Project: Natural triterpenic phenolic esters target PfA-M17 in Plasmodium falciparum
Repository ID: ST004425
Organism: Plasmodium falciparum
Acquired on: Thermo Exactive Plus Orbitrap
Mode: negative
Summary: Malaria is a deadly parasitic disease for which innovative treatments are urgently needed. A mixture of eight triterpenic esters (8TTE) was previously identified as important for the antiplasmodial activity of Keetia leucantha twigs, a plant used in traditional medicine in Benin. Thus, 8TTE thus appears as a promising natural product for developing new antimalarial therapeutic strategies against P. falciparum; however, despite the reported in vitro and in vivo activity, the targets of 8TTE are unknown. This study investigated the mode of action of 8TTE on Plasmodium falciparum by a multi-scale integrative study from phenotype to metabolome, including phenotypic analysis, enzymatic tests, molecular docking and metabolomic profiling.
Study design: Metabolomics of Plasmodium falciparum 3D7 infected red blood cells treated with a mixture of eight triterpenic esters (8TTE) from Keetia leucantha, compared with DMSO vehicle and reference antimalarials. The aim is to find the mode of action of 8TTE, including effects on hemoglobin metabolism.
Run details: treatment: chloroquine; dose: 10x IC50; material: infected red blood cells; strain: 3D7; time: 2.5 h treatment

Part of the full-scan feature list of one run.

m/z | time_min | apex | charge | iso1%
448.886 | 14.01 | 6.3e5 | - | -
347.024 | 14.01 | 5.1e5 | 1 | 17
141.055 | 14.02 | 1.2e6 | - | -
194.926 | 14.02 | 9.6e5 | - | -
200.952 | 14.02 | 9.5e5 | - | -
348.971 | 14.02 | 7.9e5 | 1 | 9
191.019 | 14.02 | 3.0e6 | - | -
270.975 | 14.02 | 7.8e5 | - | -
372.310 | 14.02 | 4.5e5 | 1 | 25
159.121 | 14.02 | 4.2e5 | - | -
203.055 | 14.04 | 6.9e5 | - | -
218.138 | 14.05 | 3.5e6 | - | -
141.055 | 14.05 | 1.8e6 | 1 | 8
374.877 | 14.06 | 1.0e6 | - | -
174.892 | 14.06 | 4.7e5 | - | -
145.086 | 14.07 | 2.4e6 | - | -
347.169 | 14.07 | 1.1e6 | 1 | 18
196.937 | 14.07 | 1.0e6 | - | -
284.258 | 14.07 | 6.7e5 | - | -
406.243 | 14.07 | 5.3e5 | - | -
625.854 | 14.07 | 3.9e5 | - | -
143.070 | 14.08 | 8.3e5 | - | -
202.107 | 14.08 | 7.7e5 | 1 | 14
174.939 | 14.08 | 6.0e5 | - | -
175.019 | 14.09 | 4.4e5 | - | -
174.960 | 14.10 | 1.5e6 | - | -
196.937 | 14.12 | 1.1e6 | - | -
260.149 | 14.13 | 1.4e6 | - | -
366.982 | 14.13 | 9.4e5 | 1 | 9
200.128 | 14.13 | 8.6e5 | - | -
174.971 | 14.14 | 5.0e5 | - | -
174.938 | 14.14 | 4.8e5 | - | -
129.091 | 14.14 | 4.0e5 | - | -
268.227 | 14.15 | 5.1e5 | - | -
175.096 | 14.16 | 3.1e6 | - | -
191.025 | 14.16 | 3.4e5 | - | -
217.015 | 14.17 | 3.6e5 | - | -
304.175 | 14.19 | 2.2e6 | - | -
200.985 | 14.20 | 3.3e5 | - | -
233.102 | 14.21 | 2.4e6 | - | -
174.893 | 14.21 | 3.2e5 | - | -
245.138 | 14.22 | 3.5e5 | - | -
200.164 | 14.23 | 4.7e5 | - | -
256.190 | 14.23 | 3.6e5 | - | -
218.138 | 14.24 | 2.7e6 | - | -
272.222 | 14.24 | 9.3e5 | 1 | 17
244.190 | 14.24 | 4.8e5 | - | -
161.081 | 14.25 | 3.2e6 | 1 | 7
304.175 | 14.25 | 2.9e6 | 1 | 15
230.175 | 14.25 | 9.6e5 | - | -
112.040 | 14.25 | 3.6e5 | - | -
403.830 | 14.26 | 3.9e5 | - | -
235.117 | 14.26 | 3.9e5 | - | -
163.039 | 14.26 | 3.7e5 | - | -
268.190 | 14.27 | 9.8e5 | 1 | 17
114.092 | 14.27 | 4.2e5 | - | -
156.066 | 14.27 | 3.4e5 | - | -
142.087 | 14.28 | 6.1e5 | 1 | 10
270.206 | 14.28 | 3.7e5 | - | -
143.071 | 14.30 | 1.7e6 | 1 | 10
174.952 | 14.30 | 1.1e6 | - | -
276.197 | 14.30 | 3.3e5 | - | -
159.065 | 14.31 | 1.0e6 | - | -
219.086 | 14.31 | 4.1e5 | 1 | 14
145.083 | 14.31 | 3.5e5 | - | -
205.034 | 14.33 | 1.4e6 | 1 | 8
203.091 | 14.33 | 5.3e5 | 1 | 12
203.055 | 14.33 | 4.9e5 | - | -
291.180 | 14.34 | 3.4e5 | - | -
261.133 | 14.35 | 4.4e5 | - | -
146.089 | 14.36 | 3.7e6 | 1 | 4
212.128 | 14.36 | 8.6e5 | 1 | 14
157.086 | 14.37 | 3.3e6 | 1 | 9
297.217 | 14.37 | 3.8e5 | 1 | 19
319.174 | 14.37 | 3.3e5 | - | -
378.248 | 14.38 | 6.6e5 | 1 | 24
346.241 | 14.38 | 4.0e5 | - | -
215.175 | 14.38 | 3.7e5 | - | -
285.217 | 14.39 | 1.2e6 | 1 | 17
145.083 | 14.39 | 5.0e5 | - | -
182.987 | 14.40 | 3.1e6 | - | -
175.060 | 14.41 | 4.0e5 | - | -
275.160 | 14.41 | 3.8e5 | - | -
345.238 | 14.42 | 2.3e6 | - | -
282.206 | 14.42 | 2.3e6 | 1 | 17
174.952 | 14.43 | 9.0e5 | - | -
384.237 | 14.43 | 7.5e5 | 1 | 20
217.088 | 14.43 | 5.3e5 | - | -
331.175 | 14.43 | 4.0e5 | - | -
400.232 | 14.43 | 3.9e5 | 1 | 22
342.227 | 14.43 | 3.4e5 | - | -
388.232 | 14.44 | 1.7e6 | 1 | 22
339.065 | 14.44 | 6.5e5 | 1 | 13
174.113 | 14.44 | 4.6e5 | - | -
237.073 | 14.44 | 3.2e5 | - | -
211.096 | 14.45 | 6.3e5 | - | -
314.196 | 14.45 | 4.3e5 | - | -
329.159 | 14.45 | 4.3e5 | 1 | 24
158.081 | 14.45 | 4.3e5 | - | -
163.039 | 14.46 | 6.2e5 | - | -
369.274 | 14.46 | 4.3e5 | 1 | 25
155.074 | 14.49 | 9.4e5 | - | -
202.144 | 14.49 | 5.1e5 | - | -
219.086 | 14.49 | 4.9e5 | - | -
292.175 | 14.50 | 1.5e6 | 1 | 14
174.959 | 14.50 | 8.6e5 | - | -
243.008 | 14.50 | 6.3e5 | - | -
112.985 | 14.50 | 6.3e5 | - | -
172.134 | 14.50 | 3.9e5 | - | -
180.066 | 14.50 | 3.7e5 | - | -
174.952 | 14.53 | 9.2e5 | - | -
268.131 | 14.53 | 6.3e5 | - | -
289.212 | 14.53 | 4.6e5 | - | -
174.959 | 14.54 | 7.7e5 | - | -
251.175 | 14.54 | 4.8e5 | - | -
268.190 | 14.55 | 1.3e6 | 1 | 16
157.050 | 14.55 | 5.1e5 | - | -
256.227 | 14.56 | 6.3e5 | - | -
154.087 | 14.58 | 5.0e5 | - | -
173.129 | 14.58 | 3.2e5 | - | -
233.102 | 14.59 | 2.8e6 | - | -
269.258 | 14.59 | 8.7e5 | 1 | 15
316.248 | 14.59 | 3.9e5 | - | -
300.180 | 14.60 | 7.3e5 | 1 | 16
284.149 | 14.60 | 4.2e5 | - | -
129.055 | 14.62 | 2.7e6 | 1 | 7
127.076 | 14.62 | 2.2e6 | 1 | 8
243.170 | 14.62 | 7.7e5 | 1 | 14
237.159 | 14.62 | 4.0e5 | - | -
228.123 | 14.63 | 4.3e5 | - | -
258.206 | 14.64 | 6.4e5 | 1 | 14
217.070 | 14.65 | 3.6e6 | - | -
244.154 | 14.65 | 2.5e6 | - | -
232.118 | 14.65 | 6.3e5 | - | -
184.133 | 14.65 | 5.5e5 | - | -
280.131 | 14.65 | 3.4e5 | - | -
302.159 | 14.66 | 6.6e5 | 1 | 18
182.117 | 14.66 | 3.4e5 | - | -
175.096 | 14.67 | 2.8e6 | - | -
210.149 | 14.67 | 9.7e5 | 1 | 13
136.076 | 14.67 | 7.8e5 | - | -
345.274 | 14.67 | 6.0e5 | - | -
196.975 | 14.67 | 5.0e5 | - | -
245.157 | 14.67 | 3.6e5 | - | -
216.123 | 14.68 | 4.9e5 | - | -
174.959 | 14.71 | 5.0e5 | - | -
205.071 | 14.71 | 4.4e5 | - | -
285.181 | 14.71 | 4.0e5 | - | -
285.253 | 14.71 | 3.3e5 | - | -
178.123 | 14.72 | 5.5e5 | - | -
174.952 | 14.72 | 5.1e5 | - | -
350.196 | 14.72 | 3.3e5 | - | -
272.185 | 14.72 | 3.3e5 | - | -
187.060 | 14.74 | 8.7e5 | 1 | 11
151.087 | 14.74 | 3.6e5 | - | -
344.279 | 14.75 | 1.0e6 | - | -
299.232 | 14.76 | 7.0e5 | - | -
275.149 | 14.76 | 4.8e5 | 1 | 16
242.139 | 14.77 | 6.9e5 | - | -
168.102 | 14.77 | 3.4e5 | - | -
330.227 | 14.78 | 4.2e5 | 1 | 22
170.118 | 14.79 | 1.6e6 | 1 | 11
198.112 | 14.79 | 1.4e6 | - | -
196.133 | 14.80 | 4.3e5 | - | -
187.096 | 14.81 | 3.0e6 | 1 | 10
213.160 | 14.81 | 4.6e5 | - | -
180.102 | 14.81 | 4.3e5 | - | -
188.092 | 14.81 | 3.4e5 | - | -
230.138 | 14.82 | 1.5e6 | 1 | 11
341.316 | 14.82 | 5.8e5 | - | -
315.227 | 14.82 | 4.2e5 | - | -
184.097 | 14.82 | 3.3e5 | - | -
143.107 | 14.83 | 6.7e5 | 1 | 17
343.258 | 14.83 | 5.5e5 | - | -
332.206 | 14.84 | 4.1e5 | - | -
143.071 | 14.85 | 2.9e6 | 1 | 9
224.128 | 14.85 | 6.4e5 | - | -
298.201 | 14.85 | 5.7e5 | 1 | 20
159.047 | 14.85 | 5.2e5 | - | -
159.115 | 14.85 | 3.9e5 | - | -
316.211 | 14.86 | 2.0e6 | 1 | 19
305.043 | 14.86 | 6.0e5 | - | -
159.156 | 14.86 | 5.6e5 | - | -
358.222 | 14.86 | 5.5e5 | - | -
344.223 | 14.86 | 3.1e5 | - | -
242.211 | 14.87 | 1.1e6 | 1 | 15
203.109 | 14.87 | 7.7e5 | - | -
404.263 | 14.87 | 4.6e5 | 1 | 24
335.206 | 14.87 | 4.2e5 | 1 | 20
159.105 | 14.88 | 2.0e6 | - | -
333.190 | 14.88 | 8.1e5 | 1 | 19
241.104 | 14.88 | 7.5e5 | 1 | 12
343.097 | 14.88 | 6.5e5 | 1 | 14
221.119 | 14.88 | 5.8e5 | - | -
159.046 | 14.88 | 4.6e5 | - | -
415.316 | 14.88 | 4.3e5 | - | -
392.264 | 14.88 | 2.1e6 | 1 | 22
161.106 | 14.88 | 1.5e6 | 1 | 8
315.180 | 14.88 | 1.4e6 | 1 | 25
225.160 | 14.88 | 5.6e5 | 1 | 15
